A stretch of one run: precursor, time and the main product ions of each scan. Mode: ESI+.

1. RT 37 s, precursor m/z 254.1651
98.0572 5
125.0732 14
167.1147 9
168.1266 4
194.1282 7
195.1136 100
196.1121 5

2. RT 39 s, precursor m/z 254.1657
97.0743 5
98.0605 7
125.0710 12
167.1195 29
177.1116 5
195.1121 100
196.1172 9
254.1618 13

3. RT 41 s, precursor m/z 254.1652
70.0639 6
98.0586 10
122.0974 9
125.0736 18
150.0916 5
154.0747 9
167.1164 24
168.1211 6
193.0991 8
194.1279 7
195.1120 100
196.1164 19

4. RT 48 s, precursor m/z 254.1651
70.0640 5
122.0958 6
125.0708 11
154.0771 4
167.1183 56
194.1256 8
195.1129 100
196.1175 17
212.1386 5
237.1420 7

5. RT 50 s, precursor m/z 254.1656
70.0640 5
110.0682 4
122.0968 8
125.0751 10
164.0850 5
166.1325 4
167.1145 15
168.1267 6
170.0662 6
195.1109 100
196.1154 18
197.1148 5
200.1151 4
234.9561 5

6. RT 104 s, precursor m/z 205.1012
83.0583 6
91.0550 7
92.0613 9
103.0490 9
104.0543 6
105.0711 9
110.0685 7
115.0559 12
117.0572 21
117.1192 9
118.0659 100
119.0686 8
130.0640 15
132.0866 8
142.0697 19
143.0689 39
144.0804 32
145.0825 7
146.0607 69
147.0623 19
151.8074 11
155.0761 11
159.0864 10
167.0792 7
176.0197 8
186.0965 6
188.0720 14

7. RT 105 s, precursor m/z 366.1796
70.0663 13
84.0370 5
110.0752 20
118.0662 8
119.0656 8
135.0066 5
136.0774 18
137.0788 9
147.0430 9
166.0604 38
167.0614 10
178.1402 7
179.1370 8
183.1087 5
185.0892 6
190.1266 7
197.1333 7
203.1030 100
204.1011 15
217.1071 7
223.1595 12
234.1270 7
235.1237 6
238.1232 8
251.1528 6
253.1352 8
254.1310 8
271.0941 6
350.1983 5

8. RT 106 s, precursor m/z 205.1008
91.0521 20
94.0534 5
99.0572 5
103.0553 5
115.0538 39
116.0603 18
117.0610 27
118.0688 80
119.0670 5
128.0551 6
130.0628 29
132.0789 16
140.0518 5
142.0630 21
143.0748 47
144.0802 51
145.0828 10
145.9546 4
146.0610 100
147.0652 7
158.0812 6
159.0921 21
160.0805 7
161.1065 6
162.0585 5
170.0654 14
171.0655 5
186.0876 4
188.0753 9

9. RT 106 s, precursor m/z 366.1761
70.0708 6
86.0961 10
91.0522 7
98.0638 5
110.0707 22
119.0455 7
129.1031 7
136.0761 19
137.0807 7
147.0390 7
153.0664 4
154.0458 8
166.0668 7
167.0625 8
176.0787 4
186.9930 6
190.1352 4
197.1270 8
202.0860 4
203.1031 100
204.1054 13
217.1396 7
223.1593 6
229.1544 5
234.1347 13
235.1181 15
236.1631 5
244.2005 4
251.1572 9
252.1633 7
253.1359 7
254.1308 10
280.1794 5
320.1562 6

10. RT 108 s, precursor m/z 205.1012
84.0778 5
91.0515 10
102.0483 5
103.0601 8
115.0539 27
116.0599 7
117.0604 27
118.0671 100
119.0724 8
127.0472 4
130.0675 26
132.0810 46
140.0559 5
142.0637 8
143.0742 64
144.0804 61
144.1777 6
146.0607 96
159.0946 8
160.0962 7
161.0700 5
170.0602 23
188.0721 16

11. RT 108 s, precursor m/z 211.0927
91.0427 5
98.0574 5
110.0708 6
118.0521 5
138.1273 4
156.0696 6
167.0706 5
168.0676 100
169.0714 27
179.0599 5
182.0875 10
183.0925 43
195.1245 5
196.0639 63
197.0676 12
198.0738 4
211.0889 88

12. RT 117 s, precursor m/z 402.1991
70.0643 13
72.0793 11
73.0838 8
84.0955 9
88.0394 10
101.1106 10
110.0656 9
112.0704 10
116.0691 29
140.0898 7
142.0506 9
143.1211 9
148.0612 9
151.1250 8
159.0780 81
160.0830 13
171.1158 10
176.0875 7
185.0806 7
185.1760 8
187.0754 100
189.1612 9
197.1245 8
214.1215 10
215.1324 17
227.0999 8
230.1516 12
235.0840 9
246.0772 7
255.1483 9
287.1295 8
302.1796 7
303.1333 9
327.1978 12
359.2501 9
361.1615 10

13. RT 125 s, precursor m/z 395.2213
70.0665 14
87.0972 11
110.0707 29
139.0962 10
146.0828 9
147.1111 9
150.1007 13
155.0947 58
167.1540 11
181.0966 22
187.1072 9
195.1077 10
204.0945 10
207.1106 10
211.1386 30
217.1201 19
220.1161 12
231.0851 11
235.1160 19
236.1199 15
238.1340 13
248.1229 19
249.0997 41
250.1039 20
266.1239 100
267.1243 26
268.1183 10
273.1516 15
284.1423 10
300.1385 9
314.1741 17
328.1433 11
329.1619 9
345.1742 11
348.2065 11
389.1838 10

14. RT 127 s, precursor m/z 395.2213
70.0637 16
101.0703 11
109.0481 8
110.0737 51
123.0564 8
141.0651 8
148.0602 11
155.0945 42
158.0756 8
160.0854 12
167.1469 8
183.1502 12
211.1436 9
212.1308 8
217.1213 45
218.1045 8
221.1048 16
227.1006 11
235.1190 12
238.1339 12
245.1169 38
246.1218 13
248.1129 22
249.1014 20
266.1264 100
267.1320 15
286.1335 11
296.1578 14
314.1825 10
327.1594 9
330.1802 12
339.2111 9
345.1682 18
346.1692 8
347.1762 8
352.1465 8

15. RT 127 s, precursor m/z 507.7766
110.0716 15
155.0978 14
167.1210 9
169.1311 11
180.1154 9
191.0817 9
213.1253 15
217.1181 100
218.1233 18
226.1188 10
235.1211 11
236.1245 8
237.1169 20
246.1179 10
249.1095 11
257.1348 8
266.1293 20
267.1284 12
296.1692 8
300.1407 11
314.1707 59
315.1756 18
318.1516 10
328.1776 20
337.1968 10
339.1992 8
345.1634 29
346.1547 23
347.1576 8
363.1815 32
364.1806 9
446.2120 14
473.2214 8
474.2125 46
476.2570 16
491.2290 13

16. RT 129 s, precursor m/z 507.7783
110.0720 16
155.0933 31
181.0976 10
191.0832 28
208.1122 14
209.0965 12
211.1479 8
217.1190 100
218.1228 13
235.1248 25
237.1150 14
246.1217 16
252.1473 9
266.1267 43
272.1409 9
296.1667 8
300.1470 20
302.1591 9
314.1728 55
315.1773 19
319.6842 9
327.1592 8
328.1885 26
328.6887 10
339.2080 8
345.1699 26
346.1587 23
347.1552 10
363.1793 38
364.1725 9
446.2133 8
473.2213 16
474.2146 42
475.2157 8
476.2572 11
491.2354 22

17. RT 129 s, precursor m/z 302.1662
70.0673 30
72.0810 22
84.0448 49
96.0423 9
98.0624 16
121.0635 16
122.0685 8
130.0517 19
136.0796 47
137.0760 8
141.0576 8
143.1242 9
147.0756 27
149.0405 7
167.1159 9
169.1339 100
170.1422 13
180.1313 7
183.0835 6
184.1026 7
187.1246 7
197.1296 59
214.1129 9
218.8866 7
227.1055 39
228.1129 14
229.1030 6
233.1307 81
234.1300 10
236.1512 19
243.1073 9
244.1309 54
245.1290 22
258.1001 11
261.1284 34
283.1389 9

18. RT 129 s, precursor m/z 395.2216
70.0628 29
86.0951 7
101.0694 7
110.0715 53
111.0852 13
129.1037 7
135.0515 7
155.0923 56
157.0435 10
168.0947 13
175.1094 7
177.0927 10
188.0850 7
192.1012 7
199.1137 10
201.1638 7
208.1116 17
209.0967 7
217.1197 59
219.1319 7
227.1047 10
235.1211 16
245.1376 14
248.1119 10
249.1037 42
250.1092 11
258.1411 12
261.8101 9
266.1280 100
267.1301 10
284.1476 10
291.1039 7
314.1770 9
328.1382 8
346.1741 7
363.1792 19

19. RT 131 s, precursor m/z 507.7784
70.0649 9
110.0738 21
155.0931 23
181.0976 12
191.0814 15
195.1117 6
199.1071 14
208.1105 18
209.0975 9
213.1213 7
217.1193 100
218.1227 10
235.1220 14
237.1182 21
246.1237 9
249.0984 7
266.1266 40
272.1361 10
300.1452 6
302.1641 8
314.1726 68
315.1680 9
318.1539 7
328.1827 14
339.1980 8
342.1841 6
345.1667 20
346.1537 24
363.1781 39
364.1809 9
446.2206 12
473.2288 11
474.2150 44
475.2169 8
476.2621 6
491.2408 15

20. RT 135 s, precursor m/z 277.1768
70.0655 64
72.0847 5
84.0455 28
86.0966 35
87.1030 6
98.0599 18
99.0575 6
101.0659 5
109.0745 5
115.0865 6
116.0938 5
120.0764 6
126.0602 5
130.0499 11
131.0611 6
135.0512 5
137.0701 15
141.9747 8
147.0768 18
152.0826 5
164.1020 6
165.1488 9
169.1340 37
183.1496 100
184.1534 7
194.1238 11
197.1342 10
211.1486 51
212.1483 26
227.1069 30
228.0853 6
228.1772 5
229.1024 5
235.1084 5
241.1567 7
244.1300 26

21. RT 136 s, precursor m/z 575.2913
70.0636 9
98.0661 9
120.0787 9
195.1055 6
197.1297 8
198.1262 8
211.1434 9
213.1276 8
215.1384 6
216.0906 8
217.1324 100
218.1373 9
226.1182 29
227.1097 8
227.1769 6
229.1453 7
234.1151 17
239.0983 6
244.1289 27
245.1288 35
246.1282 7
266.1113 8
296.1164 7
303.1677 6
310.1991 6
313.1586 8
331.1643 45
332.1814 6
405.2139 6
407.1858 6
428.2122 63
429.2241 8
430.2239 7
447.2583 14
448.2575 6
530.2933 10

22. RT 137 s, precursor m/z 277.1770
70.0646 26
84.0458 26
85.0509 6
86.0946 37
87.1029 11
98.0614 12
100.0721 6
110.0753 6
113.0713 7
115.0827 7
126.0580 6
130.0521 52
131.0516 7
137.0734 6
147.0778 48
148.0767 8
151.1208 7
153.1455 6
154.1410 6
155.1556 7
167.1534 8
169.1320 36
170.1345 13
171.1158 6
183.1502 100
195.1071 8
208.1386 6
211.1411 32
212.1461 9
213.1526 9
226.1499 6
227.0971 25
241.0536 6
244.1297 30
262.1910 8
264.2037 7

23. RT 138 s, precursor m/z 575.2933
115.0886 7
120.0818 28
195.1143 11
198.1256 7
211.1472 6
216.0965 13
217.1334 90
218.1347 16
223.1546 4
226.1180 32
227.1071 8
234.1058 7
243.0904 4
244.1348 6
245.1276 42
262.1436 6
313.1552 4
314.1289 10
323.1692 11
331.1602 42
332.1606 10
333.1626 5
341.1805 8
342.1742 6
366.1841 4
412.1849 5
428.2135 100
429.2169 13
430.2118 5
442.2411 5
447.2588 7
489.2342 4
554.3297 4
575.2848 9

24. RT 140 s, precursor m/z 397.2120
70.0664 16
110.0704 10
113.8522 5
123.0561 4
129.0975 5
143.1176 13
155.0955 10
181.0962 4
183.1499 17
199.0934 6
211.1518 7
217.1225 5
229.1546 100
249.0963 7
262.1500 4
266.1192 13
267.1238 5
284.1417 5
296.1671 4
300.1412 5
346.1431 4

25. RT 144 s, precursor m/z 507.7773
110.0729 11
111.0741 9
120.0710 12
121.0493 8
125.1032 10
138.0638 9
153.0984 8
155.0871 16
158.0994 11
181.0977 24
183.1444 9
191.0857 9
205.1191 8
208.1091 24
217.1202 100
235.1211 17
245.1074 19
246.1176 9
252.1540 13
263.1377 10
266.1248 25
287.1799 9
295.1412 10
296.1511 8
314.1686 41
328.1592 21
338.1965 11
345.1671 34
346.1490 8
363.1730 37
364.1765 17
392.1658 14
446.2224 10
473.2178 12
474.2178 31
477.2688 9

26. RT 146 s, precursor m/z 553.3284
70.0654 8
86.0948 4
104.0547 5
125.0696 5
167.0860 5
183.1475 9
184.1147 4
195.0676 4
211.1429 17
212.1056 34
213.1128 6
217.1326 5
227.1774 6
229.1562 100
230.1254 11
239.1437 5
244.1354 21
245.1374 5
264.1392 5
267.1381 18
292.1270 4
307.1698 4
309.1536 11
310.1838 4
325.1875 24
326.1935 7
327.1677 5
343.1995 17
344.1971 5
377.2131 7
406.6531 4
440.2505 18

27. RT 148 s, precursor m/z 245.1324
50.9841 9
98.0436 6
103.0557 7
104.0611 4
112.0234 6
120.0834 35
123.1200 6
126.0726 7
127.0837 5
137.0687 10
138.0772 7
153.0591 12
154.0734 100
155.0791 15
158.0354 7
159.0708 17
172.1098 13
173.1064 8
176.0202 6
194.1294 5
199.1234 5

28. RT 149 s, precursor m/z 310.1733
70.0656 17
84.0817 13
98.0641 4
104.0535 13
120.0828 15
121.0900 5
125.0725 9
126.0582 4
129.1041 13
130.0871 12
147.1121 34
148.1137 8
151.0861 6
152.0760 4
181.0958 11
217.1341 53
218.1325 7
226.1567 11
227.1447 9
244.1681 100
245.1332 9
278.0505 4
300.1735 18

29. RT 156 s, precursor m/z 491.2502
98.0577 10
104.0545 10
116.0733 9
118.0872 9
120.0847 43
149.1103 11
183.1110 64
199.1123 35
200.0487 10
209.0317 9
211.1474 17
216.0849 12
217.1334 39
218.1323 10
227.1044 68
229.1167 46
231.1006 9
244.1561 16
245.1245 35
247.1350 22
248.1357 9
263.1434 34
280.2015 10
281.0984 10
298.1711 15
305.1456 10
312.1179 11
344.1754 100
345.1832 17
357.0671 13
360.1800 10
360.6654 10
362.2529 11
376.1693 17
444.2585 10
491.2504 13

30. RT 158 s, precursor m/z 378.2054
70.0661 26
84.0429 8
86.0961 21
87.0553 12
115.0484 13
116.0731 10
120.0833 46
121.0771 12
131.0515 12
136.0752 10
137.0734 10
138.0902 10
149.0712 10
155.1159 9
157.0642 21
163.9141 10
167.0792 9
171.0824 13
175.0665 9
176.0789 9
184.1020 13
185.0979 10
188.0756 12
195.0749 11
206.0929 10
218.1125 8
229.1537 100
230.1505 15
231.1073 9
235.1327 11
263.1336 22
285.1306 11
288.1452 9
290.0923 12
308.1589 8
309.1425 27

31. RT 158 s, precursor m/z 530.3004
120.0807 12
127.0861 23
155.0829 42
163.0827 4
169.1287 6
181.0960 5
183.1459 6
201.1540 4
217.1320 13
224.1128 5
229.1556 100
230.1587 25
245.1300 13
251.1165 5
284.1399 20
286.1726 12
302.1508 13
334.1055 4
342.1931 4
383.2266 17
388.0013 6
393.2079 8

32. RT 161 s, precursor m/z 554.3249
110.0755 4
167.0918 5
179.1545 5
200.1406 8
201.1289 8
211.1481 15
212.1491 5
213.0879 9
223.1601 4
229.1565 100
230.1588 9
233.1241 5
272.1198 4
288.2071 4
317.1535 4
326.2083 86
327.2108 6
328.2163 10
344.1705 7
360.1979 9
404.2654 5
425.2151 4
439.2002 7
440.2375 8
502.3919 4
552.2834 7

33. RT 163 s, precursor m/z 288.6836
79.0532 9
83.0583 8
93.0425 11
95.0606 10
110.0736 100
111.0774 15
115.0317 6
120.0833 10
122.0752 8
130.0757 8
136.0084 6
145.0519 6
146.0670 7
152.0668 10
155.0900 7
173.0809 6
178.1349 40
179.1371 6
181.1133 8
186.1053 9
198.1012 8
206.1231 9
207.1516 14
208.0467 6
221.1551 7
222.1515 8
223.1564 71
231.1039 9
233.1627 6
234.1175 5
243.1265 6
251.1524 33
252.1653 8
269.1937 6
270.1819 7

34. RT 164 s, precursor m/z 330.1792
70.0639 50
72.0792 35
81.0662 10
82.0621 9
102.0549 24
118.0869 17
120.0813 62
121.0861 14
123.0912 11
132.0823 11
139.0838 22
141.1048 47
142.1112 12
146.0555 11
152.0973 38
153.1138 11
169.0987 40
170.1016 29
175.1328 10
183.1145 40
192.0375 9
199.1153 36
200.1233 12
201.1171 9
217.1342 100
218.1385 11
225.1133 23
227.1129 17
245.1360 32
266.1343 9
270.1616 60
271.1664 9
298.1557 64
299.1588 25
316.1655 19
320.1677 9

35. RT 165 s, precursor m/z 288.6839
70.0631 8
83.0613 10
86.0848 5
93.0485 8
95.0605 8
110.0731 100
116.0683 18
127.0904 6
132.0457 7
153.0980 5
155.0919 9
167.1348 7
178.1349 73
179.1406 7
194.1468 9
206.1087 9
207.1280 6
211.0914 9
222.1569 7
223.1583 51
224.1539 10
228.1093 6
234.1269 8
235.1227 5
249.1561 7
251.1521 18
252.1485 5
255.1785 5
270.1877 11
287.1791 6

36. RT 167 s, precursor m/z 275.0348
84.0839 6
112.0233 5
123.0137 3
124.0197 5
125.0297 5
134.0605 6
137.0064 4
140.9686 9
155.9934 11
157.9871 4
159.0706 5
160.0367 4
177.0702 5
178.0337 4
202.0373 4
218.0006 8
220.0760 5
225.0683 4
244.1116 4
247.0383 3
258.1142 3
260.0078 3
261.0057 4
269.2462 5
273.2091 6
275.0310 100

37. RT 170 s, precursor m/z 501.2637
70.0697 18
110.0553 8
136.0784 36
155.0808 27
172.1012 8
183.1474 26
184.0745 12
213.0896 25
215.7758 7
217.1319 38
229.0995 21
230.1146 100
231.1151 13
232.1144 9
233.1316 20
240.1715 14
245.1317 35
246.1274 11
252.1327 14
261.1237 32
262.0674 8
269.1651 15
287.1581 9
301.1853 7
302.1502 14
329.1957 13
330.1563 7
335.1787 8
337.2228 43
365.2150 14
371.2123 7
387.2112 8
405.6503 9
408.1877 13
430.6868 8
469.7094 9

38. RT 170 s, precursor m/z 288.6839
70.0643 9
71.0709 12
86.1006 12
95.0607 7
107.0536 8
110.0715 100
111.0673 7
116.0732 9
123.0561 9
138.0828 9
144.0863 15
148.0846 8
156.0860 10
160.1121 9
162.0538 10
166.0614 18
170.0753 9
175.0656 7
178.1326 78
179.0775 6
179.1390 8
180.1367 8
189.0912 6
198.0923 6
205.0513 6
206.1297 8
207.1376 17
223.1555 81
224.1590 27
226.1234 12
229.1776 16
233.1386 7
251.1530 23
252.1567 15
267.1063 8
286.1808 6

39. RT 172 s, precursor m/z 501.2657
70.0653 12
120.0809 7
127.0905 6
133.0624 5
136.0758 18
155.0849 20
183.1514 20
184.0769 6
184.1505 4
204.1388 7
213.0900 18
217.1359 17
229.1032 10
230.1145 100
233.1300 16
234.1384 5
240.1711 9
245.1296 18
252.1369 12
261.1218 10
269.1656 5
301.1899 11
318.1485 4
329.1887 4
337.2240 21
338.2261 7
365.2244 6

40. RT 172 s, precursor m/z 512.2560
71.0655 22
119.0394 18
136.0814 77
147.0448 23
155.0838 17
174.0969 17
185.9661 19
187.0716 17
188.1105 22
191.0770 18
211.1378 17
217.1352 100
224.1509 22
225.1923 20
229.1547 16
230.1035 22
233.1313 66
244.0912 19
245.1246 19
252.0987 21
253.1340 32
261.1210 40
310.2099 25
322.1441 18
341.1797 19
358.1634 21
359.2045 66
360.2050 19
393.1787 40
394.1652 19
434.2785 27
450.7164 19
468.2317 19
478.7310 21
501.2695 25
502.2478 28

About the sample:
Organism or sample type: Pseudomonas aeruginosa
Mass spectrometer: microTOF LC
Preparation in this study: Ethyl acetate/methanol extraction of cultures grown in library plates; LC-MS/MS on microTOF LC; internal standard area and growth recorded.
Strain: PA14
Genotype: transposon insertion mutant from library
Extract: ethyl acetate/methanol
Dataset: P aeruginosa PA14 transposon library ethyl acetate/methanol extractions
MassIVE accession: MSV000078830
